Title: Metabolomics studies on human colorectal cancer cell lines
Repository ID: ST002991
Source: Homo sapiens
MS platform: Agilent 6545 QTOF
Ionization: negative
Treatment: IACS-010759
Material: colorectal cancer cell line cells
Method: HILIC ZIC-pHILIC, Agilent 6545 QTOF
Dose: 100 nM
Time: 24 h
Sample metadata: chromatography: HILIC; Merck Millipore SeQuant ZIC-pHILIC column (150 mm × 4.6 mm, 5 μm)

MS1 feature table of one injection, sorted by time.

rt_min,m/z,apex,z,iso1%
16.35,120.053,6.5e3,-,-
16.35,339.923,5.8e3,-,-
16.35,259.110,4.2e3,-,-
16.35,281.001,3.1e3,-,-
16.35,298.988,2.9e3,-,-
16.36,89.037,9.4e3,-,-
16.36,372.021,5.2e3,-,-
16.36,394.998,4.3e3,-,-
16.36,294.017,4.1e3,-,-
16.36,101.037,3.9e3,-,-
16.36,282.058,2.7e3,-,-
16.36,359.117,2.6e3,-,-
16.36,239.022,2.5e3,-,-
16.36,430.155,2.4e3,-,-
16.37,179.071,9.6e3,-,-
16.37,237.142,6.7e3,-,-
16.37,60.010,3.8e3,-,-
16.37,60.019,2.7e3,-,-
16.37,372.043,2.5e3,-,-
16.37,347.098,2.5e3,-,-
16.39,173.045,8.5e3,-,-
16.39,299.137,8.2e3,-,-
16.39,242.070,6.6e3,-,-
16.39,113.037,6.2e3,-,-
16.39,131.046,4.8e3,-,-
16.39,173.061,4.0e3,-,-
16.39,311.188,2.8e3,-,-
16.39,444.995,2.7e3,-,-
16.39,561.876,2.5e3,-,-
16.39,297.151,2.2e3,-,-
16.40,121.043,8.9e3,-,-
16.40,353.078,4.9e3,-,-
16.40,231.116,3.4e3,-,-
16.40,130.051,3.0e3,-,-
16.40,417.210,3.0e3,-,-
16.40,239.158,2.9e3,-,-
16.40,469.095,2.3e3,-,-
16.40,196.028,2.2e3,-,-
16.41,352.097,1.1e4,-,-
16.41,166.023,3.6e3,-,-
16.41,331.000,2.3e3,-,-
16.42,701.086,4.7e3,1,35
16.42,458.202,4.2e3,-,-
16.42,144.046,4.2e3,-,-
16.42,259.056,4.0e3,-,-
16.42,416.111,3.4e3,-,-
16.42,233.038,2.9e3,-,-
16.42,131.061,2.5e3,-,-
16.42,344.998,2.3e3,-,-
16.42,164.035,2.1e3,-,-
16.43,458.177,8.9e3,1,27
16.43,231.097,7.9e3,-,-
16.43,350.060,6.6e3,-,-
16.43,417.187,5.7e3,-,-
16.43,362.008,3.0e3,-,-
16.43,267.159,2.9e3,-,-
16.43,325.204,2.6e3,-,-
16.43,463.089,2.5e3,-,-
16.43,360.031,2.3e3,-,-
16.44,361.027,6.3e3,-,-
16.44,302.098,4.9e3,-,-
16.44,360.009,4.2e3,-,-
16.44,374.092,3.3e3,-,-
16.44,1030.147,3.2e3,1,62
16.44,494.992,2.7e3,-,-
16.44,491.078,2.6e3,-,-
16.44,366.012,2.3e3,-,-
16.44,300.000,2.2e3,-,-
16.45,517.065,2.7e3,-,-
16.45,231.004,2.6e3,-,-
16.45,472.157,2.3e3,-,-
16.45,438.982,2.3e3,-,-
16.46,435.104,6.0e3,-,-
16.46,252.014,4.3e3,-,-
16.46,680.133,2.6e3,-,-
16.46,695.107,2.1e3,-,-
16.48,161.060,9.0e3,-,-
16.48,189.076,6.4e3,-,-
16.48,282.034,3.4e3,-,-
16.48,673.095,2.9e3,1,37
16.48,240.158,2.4e3,-,-
16.48,252.033,2.4e3,-,-
16.48,100.077,2.2e3,-,-
16.48,284.031,2.1e3,-,-
16.48,1009.169,2.1e3,-,-
16.49,368.107,6.9e3,-,-
16.49,658.125,5.4e3,-,-
16.49,299.138,5.2e3,-,-
16.49,170.046,5.0e3,-,-
16.49,170.061,3.0e3,-,-
16.49,189.034,2.8e3,-,-
16.49,353.100,2.4e3,-,-
16.50,242.074,7.1e3,-,-
16.51,288.974,4.2e3,-,-
16.51,205.052,3.4e3,-,-
16.51,302.120,2.3e3,-,-
16.52,1008.165,4.3e3,-,-
16.52,695.077,3.0e3,-,-
16.53,231.081,1.0e4,-,-
16.53,659.117,3.5e3,-,-
16.53,547.165,2.5e3,-,-
16.53,328.904,2.4e3,-,-
16.54,141.067,4.7e3,-,-
16.54,353.103,2.7e3,-,-
16.54,488.051,2.2e3,-,-
16.56,964.203,8.9e3,1,44
16.56,99.057,8.0e3,-,-
16.56,144.065,7.6e3,-,-
16.56,155.082,5.6e3,-,-
16.56,488.026,4.0e3,-,-
16.56,99.069,3.2e3,-,-
16.56,436.085,3.0e3,-,-
16.56,101.072,2.9e3,-,-
16.56,171.077,2.6e3,-,-
16.56,112.040,2.5e3,-,-
16.56,155.097,2.5e3,-,-
16.57,254.097,7.0e3,-,-
16.57,986.185,6.5e3,1,48
16.57,283.048,5.7e3,-,-
16.57,153.066,4.8e3,-,-
16.57,185.056,3.6e3,-,-
16.57,326.036,2.8e3,-,-
16.57,309.038,2.7e3,-,-
16.57,226.082,2.7e3,-,-
16.57,198.105,2.5e3,-,-
16.57,185.074,2.1e3,-,-
16.58,288.084,8.1e3,-,-
16.58,210.088,6.9e3,-,-
16.58,942.222,6.3e3,1,41
16.58,260.107,5.4e3,-,-
16.58,529.044,4.0e3,-,-
16.58,144.081,3.9e3,-,-
16.58,210.105,3.8e3,-,-
16.58,366.040,3.1e3,-,-
16.58,418.098,3.0e3,-,-
16.58,611.141,2.8e3,-,-
16.58,494.124,2.8e3,-,-
16.58,95.952,2.7e3,-,-
16.58,197.073,2.6e3,-,-
16.58,603.984,2.3e3,-,-
16.58,199.090,2.1e3,-,-
16.58,529.070,2.1e3,-,-
16.59,197.056,5.3e3,-,-
16.59,216.098,4.0e3,-,-
16.59,410.050,3.4e3,-,-
16.59,216.116,2.1e3,-,-
16.60,344.035,4.8e3,-,-
16.60,322.088,2.6e3,-,-
16.60,152.535,2.2e3,-,-
16.61,228.116,7.8e3,-,-
16.61,87.057,3.6e3,-,-
16.61,463.091,2.3e3,-,-
16.62,261.072,9.1e3,-,-
16.62,321.107,5.4e3,-,-
16.62,198.088,4.4e3,-,-
16.62,295.023,2.7e3,-,-
16.62,153.082,2.5e3,-,-
16.62,141.081,2.3e3,-,-
16.62,313.035,2.1e3,-,-
16.63,160.007,1.0e4,-,-
16.63,177.050,5.0e3,-,-
16.63,242.098,2.9e3,-,-
16.63,274.094,2.3e3,-,-
16.63,494.992,2.2e3,-,-
16.65,160.023,5.3e3,-,-
16.65,184.109,4.1e3,-,-
16.65,310.078,3.7e3,-,-
16.65,184.125,2.1e3,-,-
16.66,261.091,5.6e3,-,-
16.66,416.111,2.6e3,-,-
16.66,302.044,2.3e3,-,-
16.67,262.087,5.4e3,-,-
16.67,181.061,3.6e3,-,-
16.68,862.167,3.1e3,-,-
16.68,206.012,3.0e3,-,-
16.68,1125.286,2.3e3,1,58
16.68,819.206,2.2e3,-,-
16.69,796.223,6.6e3,1,39
16.69,840.186,4.5e3,1,32
16.69,1147.266,2.6e3,1,47
16.70,130.062,4.5e3,-,-
16.70,243.061,3.3e3,-,-
16.70,199.071,2.9e3,-,-
16.70,310.123,2.9e3,-,-
16.70,243.081,2.7e3,-,-
16.70,329.120,2.3e3,-,-
16.71,326.031,2.8e3,-,-
16.71,204.069,2.1e3,-,-
16.72,818.204,6.2e3,-,-
16.72,162.039,5.0e3,-,-
16.72,204.053,2.8e3,-,-
16.72,223.170,2.8e3,-,-
16.72,299.138,2.8e3,-,-
16.72,468.152,2.6e3,-,-
16.74,368.109,9.1e3,1,24
16.74,368.130,4.8e3,-,-
16.74,468.127,4.7e3,1,32
16.74,382.100,2.7e3,-,-
16.74,1001.268,2.5e3,-,-
16.74,110.985,2.4e3,-,-
